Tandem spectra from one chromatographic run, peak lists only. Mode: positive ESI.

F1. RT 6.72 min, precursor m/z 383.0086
359.993: 100
355.961: 42
341.982: 36
313.987: 12
383.008: 6
331.997: 4
220.063: 4
220.042: 4
360.037: 3
316.045: 3
163.879: 2
129.160: 2

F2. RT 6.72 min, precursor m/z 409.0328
363.001: 100
344.991: 28
216.821: 14
342.000: 10
386.017: 8
303.327: 5
326.978: 4
323.992: 4
363.052: 3

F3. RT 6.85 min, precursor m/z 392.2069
74.097: 100
181.050: 22
319.117: 19
165.055: 13
251.092: 12
57.071: 11
69.034: 8

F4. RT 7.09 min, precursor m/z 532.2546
203.071: 100
181.049: 99
74.097: 66
245.081: 35
365.138: 20
217.938: 17
179.070: 16
381.134: 16
207.064: 13
217.964: 13
57.071: 9
427.137: 7
240.013: 6

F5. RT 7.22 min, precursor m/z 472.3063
74.097: 100
303.339: 13
57.071: 13
215.825: 7
280.191: 7

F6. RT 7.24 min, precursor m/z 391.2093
391.209: 100
303.333: 14
336.844: 6

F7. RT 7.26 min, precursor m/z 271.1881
271.186: 100
215.070: 7

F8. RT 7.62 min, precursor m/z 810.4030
742.415: 100
543.293: 31
588.315: 20
724.398: 10
100.076: 10
396.226: 9
610.297: 8
328.163: 6
571.280: 5
350.144: 4
311.138: 3
567.654: 3
62.928: 3

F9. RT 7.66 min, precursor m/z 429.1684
74.097: 100
75.100: 21
57.071: 12
303.317: 6
69.034: 6
218.011: 5
356.079: 5
217.006: 5
288.053: 5
58.074: 4
166.057: 4
171.031: 3
402.489: 3
82.089: 3
222.770: 3
104.983: 3

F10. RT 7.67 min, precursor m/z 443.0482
90.977: 100
375.061: 53
219.928: 15
74.097: 8
281.690: 5

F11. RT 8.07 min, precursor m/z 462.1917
74.097: 100
255.065: 87
389.102: 76
107.050: 20
57.071: 9

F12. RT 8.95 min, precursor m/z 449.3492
376.259: 100
74.097: 94
57.070: 12
302.185: 12
209.128: 6
402.176: 4
273.276: 3
278.326: 3

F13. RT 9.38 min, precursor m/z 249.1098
180.045: 100
221.071: 39
225.066: 32
197.071: 31
182.060: 6
212.035: 5
67.055: 4
249.109: 4
95.086: 4
166.065: 4
81.071: 3
121.103: 3
64.986: 3

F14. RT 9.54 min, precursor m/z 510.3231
74.097: 100
57.071: 13
219.034: 11
303.332: 6
132.956: 5
361.669: 5
501.758: 5
279.256: 4
166.838: 4

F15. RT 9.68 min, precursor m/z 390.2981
390.299: 100
216.771: 12
74.097: 11
372.291: 3
303.313: 3
303.345: 2
90.977: 2
251.022: 2
173.125: 2
123.877: 2

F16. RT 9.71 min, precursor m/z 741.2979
343.007: 100
630.288: 88
584.281: 53
299.018: 53
474.200: 45
405.211: 42
294.143: 39
303.334: 39
220.100: 37
324.996: 23
205.094: 21
541.245: 19
248.136: 16
341.420: 15
418.174: 14
127.109: 13
102.086: 12
75.891: 12

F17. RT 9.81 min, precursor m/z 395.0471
234.974: 100
69.034: 23
125.060: 22
213.091: 9
75.045: 7
192.078: 6
101.060: 4
203.071: 4
198.009: 4
83.050: 4
200.005: 4
167.070: 3
115.075: 3
216.964: 2
179.070: 2

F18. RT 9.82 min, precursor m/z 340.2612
74.097: 100
98.985: 46
57.071: 11
217.136: 4
155.047: 4
303.330: 2

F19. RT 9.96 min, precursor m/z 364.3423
74.097: 100
303.322: 11
57.071: 8
90.977: 6
105.903: 5
130.870: 4

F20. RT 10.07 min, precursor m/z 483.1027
90.977: 100
415.114: 42
218.266: 12
303.332: 6
127.110: 4
469.785: 4
194.901: 4
141.116: 4
282.785: 4
52.990: 4
53.950: 3

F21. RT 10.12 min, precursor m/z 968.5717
968.571: 100
489.283: 54
502.278: 48
345.204: 43
936.547: 29
195.063: 29
180.063: 23
811.488: 20
940.570: 18
459.271: 18
474.280: 18
607.389: 11
152.068: 9
535.287: 9
441.260: 9
457.256: 8
491.297: 7
368.787: 6
609.126: 6
90.018: 6
184.783: 6

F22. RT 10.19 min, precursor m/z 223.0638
223.067: 100
55.935: 81
93.071: 76
81.070: 68
123.081: 66
122.066: 63

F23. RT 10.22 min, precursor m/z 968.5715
968.569: 100
489.282: 82
502.278: 69
345.203: 60
195.063: 43
180.063: 34
811.496: 32
457.254: 23
940.574: 20
936.539: 20
459.270: 20
474.280: 17
152.068: 16
220.047: 13
285.182: 10
491.295: 10
241.067: 9
220.068: 8
221.151: 7
443.241: 7
363.340: 7
107.890: 7
607.390: 7
154.825: 7

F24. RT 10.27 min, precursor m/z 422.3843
74.097: 100
303.323: 14
57.071: 11
65.068: 4

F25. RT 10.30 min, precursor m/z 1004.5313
936.544: 100
397.235: 27
409.235: 26
429.261: 23
636.311: 19
214.045: 14
174.050: 14
213.037: 12
209.042: 11
345.203: 10
453.225: 10
427.245: 9
441.262: 7
381.241: 7
607.396: 7
320.110: 7
419.217: 6
451.244: 6
618.302: 6
614.328: 5
202.045: 5
596.320: 5
104.057: 4
245.115: 4
285.182: 4
574.308: 4
311.198: 3
582.303: 3
731.445: 3
457.256: 3
459.273: 3
904.517: 3
763.477: 2
205.120: 2
399.251: 2

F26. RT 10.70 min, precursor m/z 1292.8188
1224.832: 100
1134.724: 37
1112.741: 22
1084.749: 12
1206.816: 7
136.088: 4
216.978: 4
1196.839: 4
646.426: 4
575.393: 3
787.540: 2
832.566: 2
561.378: 2
858.574: 2
705.465: 2
490.339: 2

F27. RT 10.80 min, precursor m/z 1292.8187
1224.833: 100
1134.724: 41
1112.744: 24
1084.745: 11
1206.818: 7
1196.847: 6
136.087: 4
787.534: 3
646.424: 3
561.372: 3
575.384: 3
705.461: 3
832.554: 3
218.100: 2
377.253: 2

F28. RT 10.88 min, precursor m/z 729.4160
729.417: 100
697.390: 38
679.380: 16
74.097: 11
217.060: 9
461.288: 6
81.044: 4
389.231: 4
493.313: 4
711.400: 3
445.258: 3
303.329: 3
483.312: 2
501.318: 2
75.100: 2
62.982: 2
661.355: 2
143.045: 2
187.035: 2
153.993: 1
169.166: 1
57.071: 1
176.866: 1
295.274: 1

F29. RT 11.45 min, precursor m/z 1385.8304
693.418: 100
675.408: 42
461.287: 11
479.298: 9
501.319: 4
581.381: 4
657.397: 3
599.392: 3

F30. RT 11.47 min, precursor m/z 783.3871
715.401: 100
737.383: 68
495.271: 21
535.262: 21
513.277: 16
697.385: 10
299.160: 5
737.244: 4
303.319: 4
517.246: 3
501.277: 3
479.298: 3
603.120: 3
477.271: 3
187.033: 3
615.765: 3

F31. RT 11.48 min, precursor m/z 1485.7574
693.419: 100
675.408: 39
461.289: 12
479.298: 10
501.320: 5
581.385: 4
657.395: 4
599.392: 3

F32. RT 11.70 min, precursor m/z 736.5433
74.097: 100
57.071: 12
495.265: 11
439.202: 6
607.389: 6
383.139: 5
64.978: 5
551.329: 5
90.977: 4
303.333: 4
414.827: 3
255.319: 3

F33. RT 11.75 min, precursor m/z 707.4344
707.431: 100
689.425: 42
493.312: 15
475.304: 15
461.284: 13
479.297: 8
595.397: 7
675.401: 6
515.333: 5
689.303: 4
613.406: 4
501.311: 3
631.419: 3
107.056: 2
483.304: 2

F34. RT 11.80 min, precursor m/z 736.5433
74.097: 100
57.071: 13
495.266: 10
439.203: 7
551.328: 6
383.141: 5
607.391: 4
327.079: 2

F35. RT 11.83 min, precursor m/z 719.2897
574.241: 100
660.278: 74
573.232: 43
659.266: 41
719.287: 41
296.052: 27
295.045: 18
446.119: 16
417.120: 12
418.123: 10
504.162: 10
633.249: 9
475.159: 8
547.173: 8
447.129: 7
207.099: 7
627.238: 6
489.132: 6
265.141: 6
181.084: 6
179.105: 5
239.125: 5
280.033: 5
109.026: 4
632.265: 4
221.115: 4
95.086: 4
688.267: 4
151.109: 4
207.135: 4
628.249: 4
297.058: 3
505.168: 3
445.112: 3
281.040: 3
574.345: 3

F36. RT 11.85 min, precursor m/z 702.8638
226.952: 100
90.977: 74
158.964: 62
362.925: 4

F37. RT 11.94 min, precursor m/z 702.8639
226.952: 100
90.977: 69
158.964: 56
362.924: 5
294.939: 2

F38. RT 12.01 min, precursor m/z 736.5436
74.097: 100
57.071: 16
495.263: 10
90.977: 9
226.951: 7
439.204: 7
64.978: 6
158.965: 6
303.340: 6
383.140: 6
150.864: 5
172.210: 5
214.914: 4
97.918: 4
232.262: 4
85.012: 4

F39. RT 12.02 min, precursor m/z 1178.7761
226.952: 100
158.964: 33
430.914: 31
362.925: 24
90.977: 20
498.899: 5
303.310: 5
566.889: 3
535.218: 3
537.695: 2
102.094: 2
237.959: 2
506.159: 2

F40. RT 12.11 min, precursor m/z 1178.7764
226.952: 100
430.914: 36
158.964: 32
362.927: 31
90.977: 23
294.939: 6
303.307: 6
498.902: 5
303.350: 4
566.887: 4
322.369: 2
597.234: 2

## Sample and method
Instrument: Q Exactive HF
Preparation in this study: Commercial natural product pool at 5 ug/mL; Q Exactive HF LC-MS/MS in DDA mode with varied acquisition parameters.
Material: commercial natural products pool
Dose: 5 ug/mL
Method: DDA, apex trigger off
Title: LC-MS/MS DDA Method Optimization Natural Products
